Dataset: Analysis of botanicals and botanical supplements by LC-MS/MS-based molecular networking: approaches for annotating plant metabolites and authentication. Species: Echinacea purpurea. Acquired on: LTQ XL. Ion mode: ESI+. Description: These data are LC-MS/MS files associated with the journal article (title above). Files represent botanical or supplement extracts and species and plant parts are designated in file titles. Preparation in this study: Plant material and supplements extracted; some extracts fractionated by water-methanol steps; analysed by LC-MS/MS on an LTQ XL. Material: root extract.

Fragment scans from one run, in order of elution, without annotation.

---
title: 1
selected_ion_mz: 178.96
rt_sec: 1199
mass_to_charge: [136.93, 160.99, 137.81, 120.93, 151.11, 132.95, 118.91, 94.87, 123.01, 134.98, 178.98, 106.96, 108.92]
height: [100, 57, 17, 15, 14, 9, 6, 6, 5, 5, 5, 4, 3]

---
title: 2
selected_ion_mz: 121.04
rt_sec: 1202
mass_to_charge: [92.92, 120.99, 104.97, 78.94, 100.52]
height: [100, 40, 36, 8, 2]

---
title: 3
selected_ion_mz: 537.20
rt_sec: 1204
mass_to_charge: [519.55, 477.07, 479.41, 307.18, 477.81, 475.54, 407.36, 491.57, 449.38, 518.38, 409.34, 463.44, 435.36, 379.29]
height: [100, 56, 45, 29, 23, 21, 20, 19, 18, 18, 18, 17, 17, 15]

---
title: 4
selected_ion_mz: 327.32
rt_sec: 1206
mass_to_charge: [309.20, 282.32, 196.98, 291.19, 268.44, 281.19, 266.27, 327.15, 227.12, 299.05, 98.93, 253.35, 269.31, 251.01]
height: [100, 38, 33, 30, 28, 27, 23, 22, 18, 18, 18, 16, 16, 15]

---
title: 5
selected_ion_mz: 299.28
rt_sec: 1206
mass_to_charge: [268.22, 281.15, 254.29, 98.95, 238.24, 282.30, 271.15, 253.14, 263.14, 239.12, 270.35, 199.03, 225.08, 211.13]
height: [100, 78, 32, 30, 21, 20, 19, 19, 19, 15, 10, 10, 10, 10]

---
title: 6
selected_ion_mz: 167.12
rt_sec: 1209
mass_to_charge: [148.90, 138.93, 151.93, 124.93, 122.92, 120.97, 106.89, 67.87, 108.88, 110.95, 56.91, 125.81, 94.84, 99.70]
height: [100, 59, 52, 51, 48, 45, 36, 33, 33, 26, 25, 23, 11, 8]

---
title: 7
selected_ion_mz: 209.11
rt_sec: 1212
mass_to_charge: [190.98, 162.99, 153.00, 181.09, 150.86, 149.08, 193.08, 167.07, 135.03, 167.88, 137.02, 173.00, 133.07, 122.96]
height: [100, 35, 31, 26, 25, 25, 21, 20, 16, 16, 12, 12, 11, 9]

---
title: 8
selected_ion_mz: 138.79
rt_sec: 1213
mass_to_charge: [121.00, 96.92, 110.89, 94.84, 139.04, 92.88, 97.79, 110.05, 68.84, 80.87, 95.90, 109.02, 120.38, 78.91]
height: [100, 47, 22, 16, 16, 10, 9, 7, 7, 6, 6, 4, 3, 2]

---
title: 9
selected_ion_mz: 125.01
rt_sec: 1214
mass_to_charge: [106.90, 96.97, 124.90, 80.86, 82.86, 68.82, 78.93]
height: [100, 70, 21, 11, 10, 5, 4]

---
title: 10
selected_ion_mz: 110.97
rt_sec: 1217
mass_to_charge: [90.23, 68.91, 82.80, 110.87, 92.93, 99.30, 90.88]
height: [100, 44, 26, 22, 21, 18, 7]

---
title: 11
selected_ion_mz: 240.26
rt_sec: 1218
mass_to_charge: [109.03, 182.94, 94.87, 240.11, 222.08, 212.14, 82.82, 164.98, 122.25, 199.07, 80.90, 123.04, 204.14, 179.95]
height: [100, 84, 74, 73, 39, 27, 22, 15, 14, 14, 14, 11, 11, 11]

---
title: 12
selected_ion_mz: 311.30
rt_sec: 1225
mass_to_charge: [293.07, 236.97, 255.01, 265.10, 253.02, 251.13, 180.99]
height: [100, 48, 39, 6, 4, 3, 3]

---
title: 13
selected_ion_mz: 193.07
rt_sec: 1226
mass_to_charge: [136.89, 175.05, 150.96, 147.02, 134.99, 164.98, 108.93, 122.83, 132.98, 107.03, 120.93, 193.05, 149.01, 162.51]
height: [100, 83, 54, 22, 21, 18, 16, 10, 10, 8, 7, 6, 5, 4]

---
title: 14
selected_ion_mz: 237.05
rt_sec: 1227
mass_to_charge: [209.01, 219.09, 179.04, 191.02, 176.98, 180.98, 195.86, 201.03, 195.22, 122.91, 175.13, 149.13, 108.90, 162.99]
height: [100, 65, 32, 20, 17, 16, 11, 10, 10, 8, 7, 7, 7, 7]

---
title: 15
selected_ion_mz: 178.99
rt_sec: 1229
mass_to_charge: [136.93, 160.98, 120.97, 150.94, 109.01, 137.85, 123.01, 132.97, 94.91, 118.94, 106.82, 179.08, 135.00, 135.89]
height: [100, 83, 27, 15, 15, 14, 13, 10, 8, 8, 5, 4, 3, 3]

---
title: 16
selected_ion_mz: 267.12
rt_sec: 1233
mass_to_charge: [249.13, 209.06, 221.08, 150.98, 231.15, 168.89, 239.14, 191.10, 136.88, 207.13, 225.21, 122.91, 108.89, 135.01]
height: [100, 24, 18, 15, 14, 10, 9, 9, 8, 7, 7, 7, 5, 5]

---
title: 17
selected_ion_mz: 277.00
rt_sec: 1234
mass_to_charge: [235.10, 259.08, 219.11, 258.19, 217.25, 241.00, 189.02, 248.98, 221.18, 201.00, 163.15, 179.23, 231.25, 236.15]
height: [100, 22, 12, 7, 6, 5, 4, 4, 4, 4, 3, 3, 3, 2]

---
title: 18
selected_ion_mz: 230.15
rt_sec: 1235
mass_to_charge: [130.93, 173.99, 128.89, 145.85, 157.01, 90.79, 131.91, 188.08, 202.12, 156.03, 173.05, 212.07, 132.93, 159.03]
height: [100, 85, 62, 38, 32, 27, 25, 22, 17, 17, 11, 11, 9, 7]

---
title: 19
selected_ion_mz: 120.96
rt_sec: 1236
mass_to_charge: [92.89, 104.83, 120.98, 78.86]
height: [100, 33, 32, 11]

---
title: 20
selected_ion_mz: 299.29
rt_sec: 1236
mass_to_charge: [281.06, 268.21, 98.95, 254.27, 282.17, 238.09, 271.23, 253.13, 263.02, 225.24, 257.19, 258.05, 122.91, 183.09]
height: [100, 58, 42, 37, 35, 30, 29, 27, 15, 14, 10, 8, 8, 7]

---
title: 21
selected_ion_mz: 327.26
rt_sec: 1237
mass_to_charge: [309.15, 250.94, 253.03, 282.38, 269.17, 214.93, 266.14, 281.20, 98.94, 291.08, 263.47, 267.07, 122.89, 327.17]
height: [100, 54, 31, 30, 29, 28, 21, 20, 18, 17, 15, 14, 14, 13]

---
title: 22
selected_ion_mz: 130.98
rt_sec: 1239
mass_to_charge: [131.05, 90.78, 113.92, 115.95, 96.95, 102.70, 73.88, 56.83, 112.88, 84.93, 88.79, 114.98, 110.35, 128.87]
height: [100, 78, 25, 19, 13, 13, 10, 8, 7, 7, 7, 6, 5, 4]

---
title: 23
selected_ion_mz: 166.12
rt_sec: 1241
mass_to_charge: [109.87, 138.07, 66.88, 166.04, 56.86, 124.01, 124.96, 148.02, 137.40, 122.96, 108.86, 91.87, 71.88, 145.61]
height: [100, 14, 12, 10, 9, 6, 5, 4, 4, 3, 3, 3, 2, 2]

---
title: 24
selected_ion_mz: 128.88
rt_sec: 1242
mass_to_charge: [129.02, 110.85, 82.91, 68.85, 100.80, 56.79, 86.87, 96.75, 92.92, 84.92]
height: [100, 81, 29, 11, 5, 3, 2, 2, 2, 2]

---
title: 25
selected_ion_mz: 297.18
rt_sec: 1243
mass_to_charge: [251.03, 269.07, 279.24, 131.82, 225.03, 177.97, 253.11]
height: [100, 29, 14, 12, 6, 5, 3]

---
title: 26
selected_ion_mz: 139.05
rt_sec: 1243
mass_to_charge: [120.94, 96.87, 110.96, 138.91, 94.88, 92.91, 96.03, 82.80, 97.79, 80.83, 68.76, 79.00]
height: [100, 58, 26, 22, 16, 9, 9, 9, 6, 4, 3, 3]

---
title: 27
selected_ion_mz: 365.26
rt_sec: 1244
mass_to_charge: [347.24, 319.18, 307.27, 337.04, 293.18, 277.18, 193.01, 305.14, 303.17, 304.33, 287.23, 329.13, 264.85, 301.30]
height: [100, 43, 34, 33, 25, 21, 16, 14, 13, 9, 9, 9, 8, 7]

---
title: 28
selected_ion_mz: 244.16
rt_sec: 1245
mass_to_charge: [144.95, 116.98, 187.99, 142.95, 170.93, 129.96, 104.99, 127.89, 90.84, 159.93, 216.22, 114.92, 161.01, 129.04]
height: [100, 67, 40, 31, 17, 15, 13, 11, 9, 8, 8, 6, 5, 5]

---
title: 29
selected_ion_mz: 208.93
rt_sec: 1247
mass_to_charge: [190.98, 193.02, 148.97, 167.99, 135.02, 152.92, 163.06, 166.95, 151.02, 136.97, 124.95, 109.02, 173.06, 181.10]
height: [100, 59, 31, 28, 27, 26, 25, 23, 23, 13, 12, 12, 11, 10]

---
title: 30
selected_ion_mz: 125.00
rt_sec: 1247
mass_to_charge: [106.88, 96.98, 82.89, 124.93, 68.78, 80.94, 78.98]
height: [100, 81, 24, 18, 6, 6, 5]

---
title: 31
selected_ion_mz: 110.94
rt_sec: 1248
mass_to_charge: [90.22, 68.89, 99.22, 110.97, 92.87, 82.87, 90.83]
height: [100, 24, 14, 14, 13, 12, 5]

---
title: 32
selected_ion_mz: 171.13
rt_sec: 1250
mass_to_charge: [142.95, 152.96, 127.89, 171.03, 110.99, 128.93, 125.09, 114.88, 126.94, 144.00, 96.95, 156.04, 134.78]
height: [100, 41, 23, 10, 10, 9, 6, 4, 4, 3, 3, 3, 3]

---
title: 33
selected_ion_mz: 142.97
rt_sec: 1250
mass_to_charge: [127.99, 142.94, 126.91, 114.91, 124.98, 96.88]
height: [100, 32, 16, 14, 12, 2]

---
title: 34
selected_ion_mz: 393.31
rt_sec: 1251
mass_to_charge: [375.35, 335.16, 333.24, 154.90, 347.16, 357.34, 393.28, 305.06, 384.69, 331.27, 319.25, 352.07, 293.43, 361.32]
height: [100, 44, 23, 23, 16, 13, 11, 9, 9, 8, 8, 7, 7, 6]

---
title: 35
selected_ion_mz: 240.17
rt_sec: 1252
mass_to_charge: [108.98, 94.84, 182.97, 240.18, 82.94, 122.98, 80.89, 222.03, 165.04, 212.07, 225.24, 203.97, 96.94, 198.92]
height: [100, 79, 67, 54, 22, 19, 16, 15, 14, 11, 9, 9, 8, 7]

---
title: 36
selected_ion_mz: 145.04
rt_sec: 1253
mass_to_charge: [116.89, 144.93, 103.75, 129.85, 104.97, 90.80, 127.98, 129.06, 66.86]
height: [100, 43, 35, 20, 13, 9, 4, 3, 3]

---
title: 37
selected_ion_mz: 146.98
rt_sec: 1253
mass_to_charge: [105.72, 118.99, 104.89, 146.91, 128.93, 90.91, 68.89, 66.85, 117.87, 116.76, 131.32, 125.98]
height: [100, 86, 39, 31, 20, 11, 9, 8, 3, 3, 3, 2]

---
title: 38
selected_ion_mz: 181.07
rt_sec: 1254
mass_to_charge: [163.00, 122.99, 120.96, 138.81, 166.07, 134.98, 124.93, 111.00, 106.89, 113.94, 111.97, 139.94, 137.08, 70.67]
height: [100, 66, 31, 30, 24, 24, 19, 12, 12, 11, 10, 9, 9, 9]

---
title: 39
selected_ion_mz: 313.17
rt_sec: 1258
mass_to_charge: [268.32, 295.12, 252.22, 253.19, 267.17, 285.11, 112.86, 282.08, 181.02, 239.05, 183.14, 194.91, 255.06, 296.18]
height: [100, 76, 41, 22, 19, 19, 18, 17, 16, 13, 12, 11, 11, 9]

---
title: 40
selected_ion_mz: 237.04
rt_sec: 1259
mass_to_charge: [219.13, 177.06, 178.96, 123.00, 201.09, 209.13, 191.03, 161.04, 162.86, 174.98, 194.90, 195.98, 108.98, 134.91]
height: [100, 29, 27, 16, 16, 13, 13, 10, 9, 9, 8, 7, 7, 6]

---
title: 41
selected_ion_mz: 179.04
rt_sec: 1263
mass_to_charge: [136.91, 161.00, 137.84, 121.03, 151.07, 132.95, 122.88, 108.94, 94.93, 118.98, 106.86, 134.92, 178.81]
height: [100, 69, 24, 23, 21, 15, 14, 12, 9, 7, 7, 4, 3]

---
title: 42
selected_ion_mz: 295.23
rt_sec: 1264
mass_to_charge: [221.11, 277.24, 239.06, 249.09, 237.08, 207.02, 259.15, 203.05, 195.09, 235.11, 122.98, 276.63, 219.14, 267.12]
height: [100, 92, 60, 27, 19, 11, 10, 9, 9, 8, 7, 7, 7, 7]

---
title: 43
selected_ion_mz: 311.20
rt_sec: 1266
mass_to_charge: [293.11, 253.15, 175.18, 265.16, 275.19, 251.11, 181.07, 255.20, 237.06, 151.14, 269.96, 209.17, 249.28, 196.89]
height: [100, 21, 18, 17, 17, 13, 12, 12, 12, 9, 8, 8, 8, 8]

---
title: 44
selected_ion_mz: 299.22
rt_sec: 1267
mass_to_charge: [281.13, 271.25, 268.33, 98.96, 254.18, 282.31, 263.15, 225.22, 238.33, 283.20, 240.39, 257.18, 253.05, 215.13]
height: [100, 49, 42, 38, 31, 29, 22, 17, 13, 13, 12, 10, 10, 9]

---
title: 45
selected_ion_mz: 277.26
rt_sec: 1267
mass_to_charge: [235.12, 259.10, 217.08, 219.12, 231.06, 220.91, 236.09, 241.11, 177.05, 179.10, 249.14, 148.99, 188.93, 233.28]
height: [100, 30, 13, 11, 8, 6, 6, 6, 4, 4, 4, 4, 4, 3]

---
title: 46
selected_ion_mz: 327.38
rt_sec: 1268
mass_to_charge: [309.05, 266.21, 196.97, 281.47, 137.01, 291.16, 122.87, 253.17, 215.06, 98.95, 310.48, 327.15, 267.27, 239.36]
height: [100, 31, 28, 23, 22, 20, 20, 18, 16, 14, 13, 13, 13, 13]

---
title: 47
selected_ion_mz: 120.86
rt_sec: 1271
mass_to_charge: [92.94, 121.04, 104.95, 78.73]
height: [100, 51, 40, 11]

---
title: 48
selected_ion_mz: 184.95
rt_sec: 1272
mass_to_charge: [167.00, 139.00, 157.04, 120.94, 143.73, 149.04, 170.04, 140.99, 169.10, 110.84, 185.10, 96.78, 125.00, 98.83]
height: [100, 47, 34, 27, 15, 15, 12, 11, 11, 11, 10, 10, 9, 8]

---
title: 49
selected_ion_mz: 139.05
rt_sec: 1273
mass_to_charge: [120.86, 96.83, 110.95, 94.92, 138.95, 92.90, 80.86, 68.82, 97.80, 82.85, 78.88]
height: [100, 51, 34, 17, 14, 9, 7, 6, 6, 3, 3]

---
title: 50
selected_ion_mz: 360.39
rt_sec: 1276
mass_to_charge: [240.19, 118.91, 242.28, 268.31, 116.83, 342.26, 299.37, 343.17, 235.84]
height: [100, 63, 19, 6, 5, 4, 3, 3, 2]

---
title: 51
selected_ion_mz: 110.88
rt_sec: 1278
mass_to_charge: [90.41, 68.86, 110.82, 93.00, 82.81, 99.39, 89.74, 66.92]
height: [100, 30, 19, 18, 17, 14, 10, 3]

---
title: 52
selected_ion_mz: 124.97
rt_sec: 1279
mass_to_charge: [106.85, 96.88, 82.84, 124.93, 68.78, 80.83, 78.90]
height: [100, 84, 18, 13, 4, 4, 4]

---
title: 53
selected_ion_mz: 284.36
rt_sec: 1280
mass_to_charge: [284.38, 266.18, 182.09, 251.14, 200.20, 228.11, 154.01, 152.12, 100.01, 268.10, 121.97, 222.06, 238.23, 242.18]
height: [100, 45, 25, 19, 13, 9, 9, 7, 6, 6, 5, 5, 5, 4]

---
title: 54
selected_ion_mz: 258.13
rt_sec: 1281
mass_to_charge: [116.92, 202.03, 130.88, 156.97, 159.02, 128.97, 185.10, 143.01, 230.14, 240.16, 161.05, 174.08, 90.81, 144.98]
height: [100, 97, 78, 65, 51, 46, 42, 36, 23, 22, 20, 19, 19, 18]

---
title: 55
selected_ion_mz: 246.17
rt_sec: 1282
mass_to_charge: [147.00, 172.92, 144.95, 118.97, 104.91, 131.01, 90.90, 167.11, 190.11, 116.97, 127.96, 166.04, 227.98, 187.86]
height: [100, 60, 57, 39, 35, 30, 19, 18, 16, 15, 8, 7, 7, 6]

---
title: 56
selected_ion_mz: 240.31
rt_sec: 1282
mass_to_charge: [182.98, 108.96, 94.91, 240.23, 123.07, 80.83, 222.11, 198.96, 82.97, 165.05, 212.12, 184.15, 204.10, 84.81]
height: [100, 85, 76, 52, 28, 26, 23, 14, 13, 12, 12, 12, 12, 11]

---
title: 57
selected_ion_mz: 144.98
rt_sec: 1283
mass_to_charge: [103.77, 116.96, 144.95, 129.97, 104.92, 126.75]
height: [100, 43, 21, 8, 4, 2]

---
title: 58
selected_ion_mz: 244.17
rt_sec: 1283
mass_to_charge: [144.90, 116.90, 171.03, 142.88, 188.10, 147.97, 127.88, 216.12, 130.02, 104.97, 187.36, 139.99, 170.28, 160.01]
height: [100, 83, 63, 39, 38, 12, 10, 9, 8, 8, 7, 7, 7, 5]

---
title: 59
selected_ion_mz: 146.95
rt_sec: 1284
mass_to_charge: [118.90, 104.93, 105.75, 146.96, 90.86, 128.93, 92.90, 80.90, 78.87, 66.83]
height: [100, 88, 62, 29, 21, 5, 4, 3, 3, 2]

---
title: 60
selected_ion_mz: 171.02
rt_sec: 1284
mass_to_charge: [142.93, 127.93, 153.01, 124.98, 170.80, 110.98, 128.92, 155.92, 126.82, 114.92, 112.95]
height: [100, 34, 33, 7, 7, 7, 6, 4, 4, 3, 2]

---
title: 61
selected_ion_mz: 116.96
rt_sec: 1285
mass_to_charge: [116.96, 98.82, 99.71, 74.96, 96.27, 58.89, 85.92, 74.01, 88.94, 68.66, 57.70, 56.99, 84.81]
height: [100, 24, 21, 8, 7, 6, 6, 4, 3, 2, 2, 1, 1]

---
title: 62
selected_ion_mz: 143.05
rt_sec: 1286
mass_to_charge: [127.97, 143.00, 124.94, 115.00, 126.83, 100.79, 96.87, 122.28, 84.89]
height: [100, 20, 19, 17, 12, 2, 2, 2, 2]

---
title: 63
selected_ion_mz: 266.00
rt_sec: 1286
mass_to_charge: [247.09, 218.98, 207.06, 229.26, 248.09, 191.14, 205.15, 195.05, 190.08, 189.13, 209.17, 223.21, 225.09, 187.07]
height: [100, 45, 25, 23, 22, 22, 21, 20, 19, 18, 17, 16, 15, 15]

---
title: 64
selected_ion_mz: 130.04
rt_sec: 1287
mass_to_charge: [130.01, 73.96, 88.91, 111.88, 56.97, 83.94, 115.08, 85.98, 87.91]
height: [100, 31, 31, 6, 4, 2, 2, 1, 1]

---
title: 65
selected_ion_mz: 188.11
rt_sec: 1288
mass_to_charge: [147.97, 159.94, 170.98, 144.96, 170.10, 142.95, 146.00, 188.00, 116.89, 132.00, 161.08, 104.96, 130.01, 144.10]
height: [100, 69, 47, 32, 23, 20, 18, 16, 13, 10, 7, 6, 6, 6]

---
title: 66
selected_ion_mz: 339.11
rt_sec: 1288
mass_to_charge: [321.25, 303.26, 279.28, 209.08, 265.11, 251.00, 277.07, 281.16, 123.16, 263.18, 293.18, 247.13, 237.10, 136.98]
height: [100, 22, 17, 15, 14, 12, 11, 10, 8, 7, 7, 7, 7, 6]

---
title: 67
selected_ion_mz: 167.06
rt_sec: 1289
mass_to_charge: [148.96, 152.04, 123.03, 124.91, 138.93, 121.00, 67.86, 110.88, 108.91, 106.96, 56.88, 94.81, 99.88, 125.85]
height: [100, 55, 50, 49, 48, 46, 42, 42, 36, 25, 25, 22, 16, 14]

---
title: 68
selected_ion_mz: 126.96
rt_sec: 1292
mass_to_charge: [108.89, 98.88, 84.83, 126.97, 82.82, 56.86, 80.91, 68.87, 70.93]
height: [100, 19, 17, 7, 6, 5, 5, 3, 2]

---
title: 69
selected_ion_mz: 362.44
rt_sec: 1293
mass_to_charge: [241.21, 242.23, 119.96, 118.95, 243.35, 344.28, 244.39, 240.25, 120.98, 345.20, 301.32, 116.97, 362.18, 299.84]
height: [100, 91, 60, 58, 45, 30, 22, 22, 19, 15, 14, 10, 10, 10]

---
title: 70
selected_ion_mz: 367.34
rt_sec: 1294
mass_to_charge: [349.27, 307.16, 309.05, 331.27, 293.10, 265.14, 237.03, 279.10, 253.09, 209.09, 123.07, 238.99, 177.05, 367.37]
height: [100, 34, 32, 21, 20, 18, 18, 17, 15, 12, 11, 10, 8, 7]

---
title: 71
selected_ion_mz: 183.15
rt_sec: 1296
mass_to_charge: [165.07, 123.02, 104.81, 137.04, 108.87, 112.93, 154.97, 141.86, 124.96, 94.82, 140.97, 119.01, 99.20, 110.95]
height: [100, 80, 66, 29, 29, 19, 16, 14, 11, 9, 7, 6, 6, 5]

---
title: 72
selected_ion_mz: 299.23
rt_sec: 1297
mass_to_charge: [281.07, 268.24, 271.33, 254.20, 238.00, 98.99, 239.34, 282.32, 263.02, 253.02, 99.99, 255.05, 199.13, 257.32]
height: [100, 95, 80, 62, 53, 42, 24, 22, 16, 15, 14, 9, 8, 8]

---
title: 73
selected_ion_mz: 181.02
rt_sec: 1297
mass_to_charge: [162.92, 122.85, 124.99, 166.07, 138.87, 121.09, 135.03, 70.83, 111.99, 153.09, 110.93, 67.90, 113.93, 151.86]
height: [100, 56, 45, 44, 31, 30, 23, 23, 23, 18, 18, 17, 15, 14]

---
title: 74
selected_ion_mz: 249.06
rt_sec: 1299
mass_to_charge: [231.18, 190.96, 203.06, 207.14, 175.02, 193.08, 187.17, 189.09, 213.06, 149.03, 185.13, 135.08, 136.94, 122.99]
height: [100, 34, 30, 21, 17, 17, 15, 14, 11, 11, 11, 10, 9, 8]

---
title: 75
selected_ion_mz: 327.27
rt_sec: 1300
mass_to_charge: [309.07, 326.93, 253.15, 266.00, 281.22, 282.20, 269.09, 196.90, 186.10, 217.13, 122.95, 239.15, 299.14, 267.22]
height: [100, 38, 30, 29, 25, 24, 22, 20, 18, 18, 17, 17, 16, 15]

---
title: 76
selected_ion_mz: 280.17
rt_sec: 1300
mass_to_charge: [262.08, 264.96, 238.94, 220.20, 203.22, 222.03, 244.12, 150.20, 279.88, 244.73, 234.07, 122.94, 261.18, 189.00]
height: [100, 29, 26, 24, 24, 21, 18, 18, 17, 17, 15, 15, 12, 12]

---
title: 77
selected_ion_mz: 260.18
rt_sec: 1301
mass_to_charge: [145.97, 190.08, 146.99, 144.94, 188.96, 117.90, 116.89, 172.07, 232.15, 118.98, 173.04, 130.04, 144.00, 204.09]
height: [100, 82, 73, 67, 49, 49, 38, 36, 32, 28, 23, 19, 18, 14]

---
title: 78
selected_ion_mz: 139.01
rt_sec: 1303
mass_to_charge: [120.94, 96.93, 110.98, 138.97, 94.87, 93.02, 97.87, 80.94, 68.84, 82.97, 78.88]
height: [100, 31, 19, 15, 11, 9, 5, 5, 4, 3, 2]

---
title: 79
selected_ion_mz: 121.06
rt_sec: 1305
mass_to_charge: [92.99, 104.98, 120.99, 78.75]
height: [100, 45, 41, 15]

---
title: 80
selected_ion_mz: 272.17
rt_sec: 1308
mass_to_charge: [254.09, 89.87, 240.17, 244.14]
height: [100, 17, 13, 6]

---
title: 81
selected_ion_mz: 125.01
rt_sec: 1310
mass_to_charge: [106.98, 96.92, 82.94, 124.92, 68.90, 80.89, 56.78]
height: [100, 50, 13, 10, 7, 5, 2]

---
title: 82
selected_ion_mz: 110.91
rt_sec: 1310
mass_to_charge: [90.31, 68.95, 99.41, 92.93, 110.86, 82.91, 54.83]
height: [100, 25, 10, 8, 8, 6, 2]

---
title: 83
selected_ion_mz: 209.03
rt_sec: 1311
mass_to_charge: [191.09, 152.95, 167.87, 148.96, 166.94, 151.05, 163.00, 134.93, 173.10, 181.04, 120.97, 124.95, 193.00, 106.94]
height: [100, 48, 28, 27, 27, 23, 18, 16, 14, 14, 13, 10, 9, 9]

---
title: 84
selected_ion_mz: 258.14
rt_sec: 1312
mass_to_charge: [144.93, 188.04, 117.00, 142.91, 170.96, 230.17, 160.97, 105.01, 129.03, 129.86, 202.13, 240.13, 160.10, 145.95]
height: [100, 63, 45, 36, 29, 15, 8, 8, 8, 8, 7, 7, 6, 6]

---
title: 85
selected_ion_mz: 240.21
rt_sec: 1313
mass_to_charge: [183.11, 109.00, 94.85, 240.29, 182.42, 222.06, 80.94, 84.85, 212.14, 122.95, 82.94, 165.04, 194.06, 198.85]
height: [100, 91, 82, 60, 28, 25, 20, 17, 16, 15, 14, 13, 9, 8]

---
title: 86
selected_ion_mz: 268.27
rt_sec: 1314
mass_to_charge: [250.12, 122.89, 268.15, 94.90, 226.29, 108.95, 211.10, 227.00, 210.04, 231.99, 253.15, 251.13, 240.09, 80.87]
height: [100, 20, 17, 17, 16, 16, 11, 11, 10, 9, 9, 9, 8, 8]

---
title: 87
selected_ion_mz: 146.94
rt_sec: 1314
mass_to_charge: [105.78, 119.00, 146.83, 104.87, 128.74, 90.83]
height: [100, 44, 19, 15, 6, 3]

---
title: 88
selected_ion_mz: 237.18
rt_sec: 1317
mass_to_charge: [219.04, 179.01, 177.06, 191.11, 122.94, 195.15, 201.00, 209.04, 195.85, 180.99, 161.10, 108.87, 163.10, 172.94]
height: [100, 34, 28, 17, 16, 15, 14, 13, 12, 8, 8, 8, 8, 6]

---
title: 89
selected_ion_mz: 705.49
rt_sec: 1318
mass_to_charge: [687.53, 645.66, 631.27, 647.51, 435.24, 575.44, 620.66, 399.15, 295.08, 519.59, 327.22, 643.61, 515.24, 549.46]
height: [100, 93, 48, 26, 26, 26, 23, 21, 20, 20, 20, 19, 18, 18]

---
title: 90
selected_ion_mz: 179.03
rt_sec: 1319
mass_to_charge: [136.91, 160.98, 137.87, 120.92, 150.87, 122.87, 118.86, 133.05, 109.01, 94.87, 134.90, 106.84, 179.01, 81.02]
height: [100, 56, 26, 18, 15, 12, 9, 8, 7, 5, 4, 4, 3, 2]

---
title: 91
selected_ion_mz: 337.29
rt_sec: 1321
mass_to_charge: [319.15, 279.20, 277.14, 249.10, 291.23, 301.22, 122.82, 263.13, 283.15, 295.69, 235.07, 245.18, 278.56, 275.15]
height: [100, 38, 31, 22, 18, 16, 11, 10, 9, 9, 8, 8, 7, 7]
